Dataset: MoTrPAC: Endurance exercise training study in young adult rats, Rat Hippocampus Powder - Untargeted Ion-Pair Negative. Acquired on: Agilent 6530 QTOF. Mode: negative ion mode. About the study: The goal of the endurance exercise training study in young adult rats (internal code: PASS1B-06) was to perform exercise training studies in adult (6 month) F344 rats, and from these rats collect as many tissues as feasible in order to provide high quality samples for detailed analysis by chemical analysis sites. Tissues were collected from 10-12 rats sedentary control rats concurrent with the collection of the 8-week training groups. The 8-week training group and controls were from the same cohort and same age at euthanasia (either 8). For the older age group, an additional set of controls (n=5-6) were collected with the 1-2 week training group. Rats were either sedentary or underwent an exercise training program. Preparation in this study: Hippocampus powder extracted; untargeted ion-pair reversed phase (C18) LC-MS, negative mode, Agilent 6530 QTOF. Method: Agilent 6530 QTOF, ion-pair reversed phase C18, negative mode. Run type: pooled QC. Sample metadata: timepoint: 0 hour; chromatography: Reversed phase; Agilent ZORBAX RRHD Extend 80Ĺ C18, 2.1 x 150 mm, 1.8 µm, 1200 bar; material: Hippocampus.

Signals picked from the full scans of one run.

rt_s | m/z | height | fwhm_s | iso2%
1023 | 696.255 | 1.3e3 | 11 | -
1023 | 955.655 | 1.2e3 | 29 | -
1023 | 702.204 | 1.2e3 | 15 | -
1023 | 699.228 | 1.2e3 | 7 | -
1023 | 561.486 | 9.7e2 | 17 | -
1023 | 1044.892 | 9.1e2 | 14 | -
1023 | 677.489 | 7.3e2 | 5 | -
1023 | 1111.871 | 7.0e2 | 6 | -
1024 | 733.550 | 1.6e3 | 34 | -
1024 | 986.833 | 1.5e3 | 11 | -
1024 | 454.222 | 1.3e3 | 9 | -
1024 | 1042.846 | 1.3e3 | 16 | -
1024 | 589.389 | 1.2e3 | 31 | -
1024 | 511.257 | 1.1e3 | 11 | -
1024 | 1108.851 | 1.1e3 | 19 | -
1024 | 760.482 | 1.1e3 | 7 | -
1024 | 680.462 | 9.7e2 | 5 | -
1024 | 589.281 | 9.1e2 | 5 | -
1024 | 618.299 | 6.2e2 | 4 | -
1025 | 782.545 | 2.3e3 | 15 | -
1025 | 880.530 | 1.5e3 | 14 | -
1025 | 737.515 | 1.3e3 | 8 | -
1025 | 605.407 | 8.5e2 | 8 | -
1025 | 926.564 | 7.5e2 | 6 | -
1025 | 561.358 | 6.3e2 | 12 | -
1025 | 835.655 | 6.2e2 | 9 | -
1026 | 974.574 | 1.2e3 | 13 | -
1026 | 668.404 | 1.0e3 | 8 | -
1026 | 926.551 | 8.8e2 | 22 | -
1026 | 112.986 | 7.5e2 | 6 | -
1026 | 281.248 | 6.9e2 | 15 | -
1026 | 773.664 | 6.5e2 | 24 | -
1027 | 1009.834 | 1.9e3 | 9 | -
1027 | 676.543 | 1.1e3 | 10 | -
1027 | 921.788 | 1.0e3 | 6 | -
1027 | 491.191 | 1.0e3 | 7 | -
1027 | 947.802 | 9.7e2 | 5 | -
1027 | 894.640 | 7.8e2 | 11 | -
1027 | 496.310 | 7.1e2 | 14 | -
1028 | 1055.891 | 1.8e3 | 11 | -
